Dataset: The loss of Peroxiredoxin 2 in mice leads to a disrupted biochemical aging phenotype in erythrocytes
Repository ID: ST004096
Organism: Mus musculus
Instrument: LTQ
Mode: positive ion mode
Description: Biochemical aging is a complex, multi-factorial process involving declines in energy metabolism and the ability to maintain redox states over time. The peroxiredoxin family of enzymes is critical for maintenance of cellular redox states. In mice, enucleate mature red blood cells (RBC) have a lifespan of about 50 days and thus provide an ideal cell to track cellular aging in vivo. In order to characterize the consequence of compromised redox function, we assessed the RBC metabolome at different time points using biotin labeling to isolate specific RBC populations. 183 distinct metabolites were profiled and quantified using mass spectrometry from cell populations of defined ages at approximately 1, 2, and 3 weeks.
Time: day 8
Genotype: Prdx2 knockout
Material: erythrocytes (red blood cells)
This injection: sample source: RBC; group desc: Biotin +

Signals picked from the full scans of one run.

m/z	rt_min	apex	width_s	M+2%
616.3	5.47	1.2e4	5	-
235.2	5.47	1.0e4	3	-
412.0	5.47	6.0e4	13	-
794.5	5.47	5.2e4	10	-
835.6	5.47	4.6e4	6	-
369.4	5.47	4.6e4	4	-
319.2	5.47	4.5e4	5	-
622.3	5.47	3.5e4	5	-
374.3	5.47	2.6e4	2	-
642.3	5.47	1.8e4	6	-
882.6	5.47	1.5e4	7	-
116.1	5.47	1.3e4	3	-
706.4	5.47	9.5e3	5	-
407.4	5.48	6.0e4	7	-
299.3	5.48	5.5e4	17	-
328.2	5.48	5.3e4	11	-
326.2	5.48	5.3e4	2	-
364.2	5.48	4.1e4	3	-
738.5	5.48	3.4e4	2	-
718.9	5.48	3.0e4	3	-
623.4	5.48	2.8e4	4	-
858.1	5.48	2.1e4	2	-
492.3	5.48	2.1e4	9	-
652.4	5.48	1.9e4	2	-
484.3	5.49	5.7e4	2	-
512.2	5.49	5.0e4	2	-
278.1	5.49	4.8e4	2	-
408.6	5.49	4.5e4	3	-
453.2	5.49	4.0e4	2	-
327.2	5.49	3.9e4	3	-
474.3	5.49	3.2e4	4	-
310.2	5.49	3.0e4	5	-
510.3	5.49	2.8e4	6	-
342.2	5.49	2.5e4	19	-
750.1	5.49	2.5e4	2	-
729.5	5.49	2.5e4	3	-
579.8	5.49	2.3e4	3	-
627.2	5.49	2.3e4	3	-
133.1	5.49	2.1e4	14	-
351.7	5.49	1.9e4	3	-
740.6	5.49	1.7e4	6	-
695.3	5.49	1.6e4	5	-
581.7	5.49	1.5e4	3	-
862.4	5.49	1.5e4	5	-
515.3	5.49	1.5e4	3	-
225.2	5.49	1.5e4	5	-
626.2	5.49	1.2e4	2	-
505.3	5.49	6.2e4	2	-
224.1	5.49	3.1e4	4	-
398.3	5.49	3.0e4	6	-
707.6	5.49	2.5e4	2	-
781.6	5.49	2.4e4	4	-
317.1	5.49	2.4e4	3	-
612.3	5.49	1.8e4	4	-
667.4	5.49	1.5e4	4	-
687.7	5.49	1.4e4	2	-
213.2	5.49	1.4e4	2	-
161.0	5.50	6.6e4	18	-
321.2	5.50	5.6e4	3	-
820.4	5.50	4.0e4	2	-
343.3	5.50	3.2e4	6	-
878.4	5.50	1.5e4	6	-
569.3	5.50	1.4e4	3	-
179.3	5.50	1.4e4	5	-
656.3	5.50	1.4e4	6	-
886.1	5.50	1.1e4	3	-
776.5	5.51	4.5e4	3	-
785.5	5.51	2.6e4	5	-
624.4	5.51	2.3e4	5	-
654.4	5.51	1.9e4	3	-
296.3	5.51	1.6e4	5	-
535.6	5.51	1.4e4	3	-
516.3	5.51	5.4e4	4	-
560.3	5.51	3.5e4	3	-
764.1	5.51	3.1e4	3	-
775.5	5.51	2.7e4	3	-
604.4	5.51	2.7e4	2	-
104.2	5.51	2.6e4	3	-
607.4	5.51	2.5e4	5	-
652.1	5.51	2.4e4	2	-
692.5	5.51	2.0e4	2	-
564.3	5.51	1.8e4	4	-
741.7	5.51	1.6e4	3	-
632.3	5.51	1.4e4	2	-
565.5	5.51	1.2e4	5	-
477.4	5.52	6.1e4	3	-
476.3	5.52	6.0e4	2	-
747.5	5.52	4.2e4	6	-
750.4	5.52	3.5e4	2	-
694.4	5.52	3.0e4	6	-
610.1	5.52	2.9e4	6	-
240.2	5.52	2.5e4	15	-
178.2	5.52	2.0e4	5	-
674.4	5.52	1.8e4	4	-
992.3	5.52	1.5e4	3	-
606.5	5.52	1.5e4	2	-
183.2	5.52	1.2e4	6	-
537.5	5.52	1.2e4	7	-
434.3	5.52	6.2e4	5	-
866.5	5.52	5.4e4	3	-
